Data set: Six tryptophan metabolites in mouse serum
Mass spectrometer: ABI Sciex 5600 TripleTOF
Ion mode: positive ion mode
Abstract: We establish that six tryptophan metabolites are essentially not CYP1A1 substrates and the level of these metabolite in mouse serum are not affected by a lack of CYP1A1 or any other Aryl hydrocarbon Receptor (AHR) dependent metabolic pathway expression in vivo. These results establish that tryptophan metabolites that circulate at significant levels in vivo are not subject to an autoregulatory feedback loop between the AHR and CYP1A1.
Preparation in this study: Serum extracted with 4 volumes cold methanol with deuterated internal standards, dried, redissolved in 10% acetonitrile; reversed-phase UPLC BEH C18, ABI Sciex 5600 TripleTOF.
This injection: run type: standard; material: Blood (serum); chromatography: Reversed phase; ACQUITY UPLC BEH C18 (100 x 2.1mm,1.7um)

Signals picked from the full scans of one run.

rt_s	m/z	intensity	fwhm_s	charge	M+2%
615	126.9642	5.8e2	81	-	-
615	327.1793	3.1e2	26	-	-
615	395.2606	2.9e2	14	-	-
615	369.1937	2.5e2	40	-	-
615	373.1838	2.4e2	10	-	-
615	335.2167	2.2e2	14	-	-
615	459.2559	1.8e2	48	-	-
615	286.1359	1.8e2	12	-	-
615	223.9869	1.8e2	19	-	-
615	253.9084	1.7e2	29	-	-
615	295.1504	1.5e2	21	-	-
615	307.1878	1.5e2	36	-	-
615	79.0211	8.4e1	33	-	-
615	84.4981	8.2e1	14	-	-
615	115.0750	7.0e1	29	-	-
618	202.2151	1.7e2	12	-	-
618	484.3506	1.6e2	59	-	-
618	385.2164	8.9e1	14	-	-
620	257.1359	8.0e2	31	-	-
620	126.9614	4.2e2	24	-	-
620	55.0084	3.0e2	78	-	-
620	139.1115	2.7e2	12	-	-
620	69.0121	1.0e2	21	-	-
623	293.1979	1.8e2	21	-	-
625	266.1727	1.3e3	10	-	-
625	244.1906	1.2e3	10	-	-
625	253.1787	1.3e2	10	-	-
625	287.1464	1.3e2	21	-	-
625	283.1508	1.3e2	26	-	-
625	382.2790	1.2e2	12	-	-
625	148.9321	1.0e2	24	-	-
625	309.2056	8.0e1	12	-	-
627	804.5494	4.3e2	24	-	-
627	279.1575	2.7e2	24	-	-
627	261.1307	2.4e2	38	-	-
627	357.1881	2.4e2	45	-	-
627	275.1624	2.1e2	43	-	-
627	138.9762	1.8e2	190	-	-
627	357.1501	1.7e2	21	-	-
627	108.9611	1.6e2	97	-	-
627	171.0993	1.3e2	45	-	-
627	341.0957	1.1e2	12	-	-
627	69.0442	1.0e2	19	-	-
627	151.0348	8.9e1	17	-	-
627	62.0236	6.5e1	19	-	-
630	236.1631	7.1e2	21	1	-
630	214.1800	2.8e2	17	-	-
630	128.9697	1.1e2	45	-	-
630	385.2224	8.8e1	14	-	-
632	258.1389	1.7e2	21	-	-
632	383.3680	1.5e2	24	-	-
632	249.1483	1.4e2	29	-	-
632	225.1475	1.4e2	43	-	-
632	185.9221	1.0e2	26	-	-
632	360.2075	1.0e2	29	-	-
632	139.9638	9.1e1	38	-	-
632	179.1065	7.3e1	21	-	-
634	526.2974	3.8e2	19	1	-
634	511.3463	1.5e2	17	-	-
634	265.1401	1.3e2	12	-	-
634	383.2036	1.2e2	29	-	-
634	144.9823	1.0e2	29	-	-
634	225.1090	1.0e2	33	-	-
634	370.8363	9.7e1	21	-	-
637	313.1613	3.5e2	21	-	-
637	358.1990	3.3e2	12	-	-
637	341.1952	2.5e2	21	-	-
637	207.1350	2.4e2	21	-	-
637	256.0797	2.1e2	19	-	-
637	781.5575	1.9e2	67	-	-
637	311.1497	1.8e2	14	-	-
637	201.0745	1.7e2	12	-	-
637	265.1757	1.2e2	55	-	-
637	153.0523	1.0e2	55	-	-
637	327.1418	9.0e1	31	-	-
637	109.1002	8.4e1	21	-	-
639	213.1451	9.2e2	10	-	-
639	162.0758	6.4e2	440	-	-
639	289.1202	3.3e2	12	-	-
639	445.2752	2.7e2	24	-	-
639	805.5590	2.6e2	24	-	-
639	56.0489	2.5e2	12	-	-
639	131.9672	2.2e2	29	-	-
639	367.2087	2.0e2	24	-	-
639	277.1413	2.0e2	10	-	-
639	53.8440	2.0e2	154	-	-
639	80.0489	1.5e2	43	-	-
639	112.0059	1.1e2	83	-	-
639	237.1117	9.4e1	48	-	-
639	97.9544	9.1e1	19	-	-
642	59.0490	6.2e1	57	-	-
644	387.1984	1.7e2	71	-	-
644	267.1591	1.3e2	31	-	-
644	274.1710	1.1e2	26	-	-
644	313.2365	8.8e1	17	-	-
644	125.0933	8.8e1	76	-	-
644	281.1709	7.9e1	17	-	-
644	79.0205	5.8e1	38	-	-
646	235.1305	9.3e1	40	-	-
646	410.2770	6.4e1	14	-	-
649	365.1955	1.6e2	45	-	-
649	291.1570	1.4e2	57	-	-
649	184.8850	1.3e2	90	-	-
649	325.1636	1.3e2	19	-	-
649	384.2957	1.2e2	26	-	-
649	297.1679	1.1e2	29	-	-
649	158.1534	8.1e1	36	-	-
649	103.9555	7.8e1	29	-	-
649	417.2089	7.0e1	12	-	-
651	227.1256	6.8e2	10	-	-
651	393.2974	4.9e2	10	-	-
651	316.1807	3.1e2	10	-	-
651	481.2631	3.0e2	14	-	-
651	301.1434	3.0e2	12	-	-
651	225.9118	1.9e2	10	-	-
651	110.9602	1.9e2	17	-	-
651	139.0756	1.7e2	12	-	-
651	283.1791	1.5e2	17	-	-
651	183.0622	1.3e2	33	-	-
651	69.0096	1.1e2	24	-	-
651	148.9323	1.1e2	19	-	-
651	87.9360	1.0e2	83	-	-
651	487.2878	9.0e1	29	-	-
651	119.0857	8.9e1	26	-	-
651	200.0980	6.2e1	31	-	-
656	261.1098	7.9e2	12	-	-
656	385.2224	1.3e2	24	-	-
658	55.0079	3.3e2	45	-	-
658	393.2094	1.1e2	36	-	-
658	89.5060	4.9e1	14	-	-
661	68.9932	3.2e2	169	-	-
661	293.1965	2.4e2	29	-	-
661	368.2690	2.1e2	21	-	-
661	372.1029	1.7e2	36	-	-
661	517.2996	1.3e2	33	-	-
661	253.1418	1.2e2	76	-	-
661	317.1352	1.2e2	29	-	-
661	381.3530	1.1e2	31	-	-
661	808.5863	1.1e2	17	-	-
661	414.2693	1.0e2	69	-	-
661	167.9166	9.1e1	29	-	-
661	496.3431	7.6e1	21	-	-
661	301.0770	7.6e1	36	-	-
663	193.1584	6.9e2	7	-	-
663	486.2764	2.3e2	12	-	-
663	415.2354	2.3e2	55	-	-
663	251.1844	2.2e2	57	-	-
663	338.2195	1.9e2	14	-	-
663	83.9400	1.9e2	31	-	-
663	165.0892	1.8e2	14	-	-
663	109.9447	1.8e2	21	-	-
663	241.1413	1.7e2	29	-	-
663	283.1515	1.4e2	10	-	-
663	345.1891	1.3e2	14	-	-
663	295.2256	1.2e2	19	-	-
663	205.0856	1.0e2	38	-	-
663	393.2182	8.3e1	17	-	-
663	153.0909	7.6e1	43	-	-
665	233.1516	2.4e2	12	-	-
665	281.1374	6.9e1	24	-	-
668	470.3319	9.3e1	14	-	-
668	476.8389	8.3e1	17	-	-
670	349.1891	1.8e2	21	-	-
670	336.1296	1.2e2	26	-	-
670	373.0986	1.2e2	31	-	-
670	253.9081	9.0e1	40	-	-
672	374.2222	2.8e2	17	-	-
672	245.0783	2.8e2	12	-	-
672	149.0236	2.8e2	21	-	-
672	368.2644	1.9e2	24	-	-
672	442.3360	1.8e2	36	-	-
672	381.1876	1.8e2	19	-	-
672	505.3353	1.7e2	26	-	-
672	415.2305	1.6e2	62	-	-
672	353.1573	1.5e2	24	-	-
672	243.8842	1.2e2	74	-	-
672	327.2037	1.2e2	26	-	-
672	448.2948	8.9e1	26	-	-
672	123.9641	8.5e1	38	-	-
672	212.8819	8.4e1	24	-	-
675	329.1577	5.9e2	12	-	-
675	341.0944	3.5e2	10	-	-
675	281.1740	3.1e2	17	-	-
675	441.2088	2.8e2	14	-	-
675	279.0918	2.7e2	12	-	-
675	468.3204	2.6e2	33	-	-
675	289.1229	2.3e2	17	-	-
675	171.1375	2.3e2	10	-	-
675	249.1865	2.1e2	21	-	-
675	315.1448	1.9e2	24	-	-
675	476.3024	1.7e2	36	-	-
675	197.1174	1.7e2	14	-	-
675	426.3099	1.7e2	12	-	-
675	209.1151	1.6e2	40	-	-
675	203.1065	1.4e2	14	-	-
675	309.2064	1.4e2	10	-	-
675	309.1677	1.4e2	26	-	-
675	360.2072	1.3e2	36	-	-
675	357.1538	1.3e2	14	-	-
675	237.1467	1.2e2	62	-	-
